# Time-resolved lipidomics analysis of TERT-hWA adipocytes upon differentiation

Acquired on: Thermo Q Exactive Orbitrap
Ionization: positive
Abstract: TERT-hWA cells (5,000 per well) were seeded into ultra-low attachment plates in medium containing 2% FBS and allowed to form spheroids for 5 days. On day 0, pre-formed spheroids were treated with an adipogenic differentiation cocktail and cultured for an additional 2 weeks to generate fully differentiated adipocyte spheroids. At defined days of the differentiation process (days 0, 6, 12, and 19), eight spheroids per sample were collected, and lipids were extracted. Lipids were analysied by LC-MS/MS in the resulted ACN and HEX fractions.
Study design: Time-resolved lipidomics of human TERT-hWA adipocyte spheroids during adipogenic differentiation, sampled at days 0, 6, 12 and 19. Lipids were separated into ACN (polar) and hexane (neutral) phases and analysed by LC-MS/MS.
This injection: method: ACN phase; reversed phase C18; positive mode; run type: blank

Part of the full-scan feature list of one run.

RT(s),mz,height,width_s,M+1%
81,408.7812,4.0e4,149,-
81,790.5886,3.5e4,11,-
81,284.8498,3.3e4,96,-
81,364.3060,2.8e4,66,-
81,315.2728,2.5e4,37,-
81,362.2907,2.3e4,11,-
81,266.8499,2.1e4,53,-
81,326.8056,1.9e4,19,-
83,352.2850,7.1e4,19,-
83,299.1758,6.6e4,13,-
83,414.2856,6.5e4,29,-
83,366.8072,3.2e4,147,-
83,402.3222,2.9e4,37,-
83,376.3063,2.4e4,13,-
83,540.6848,2.2e4,24,-
83,281.8431,1.9e4,24,-
86,325.1440,1.3e5,11,-
86,334.2229,1.0e5,11,-
86,422.7696,5.5e4,104,-
86,324.8085,3.8e4,66,-
86,424.7665,3.7e4,66,-
86,280.2486,3.6e4,11,-
86,322.8116,3.5e4,58,-
86,253.1625,3.0e4,11,-
86,342.1701,2.9e4,13,-
86,374.7661,2.4e4,42,-
86,416.3015,2.2e4,26,-
88,266.2119,1.4e5,8,-
88,287.2007,7.3e4,32,-
88,302.1544,5.2e4,11,-
88,332.2587,5.1e4,16,-
88,457.2781,3.6e4,162,-
88,480.7286,3.4e4,82,-
88,267.9179,2.5e4,61,-
88,382.7676,2.1e4,26,-
91,350.2693,1.3e5,13,-
91,308.2224,1.2e5,11,-
91,299.1621,1.2e5,11,-
91,364.2850,1.1e5,11,-
91,365.1365,9.7e4,11,-
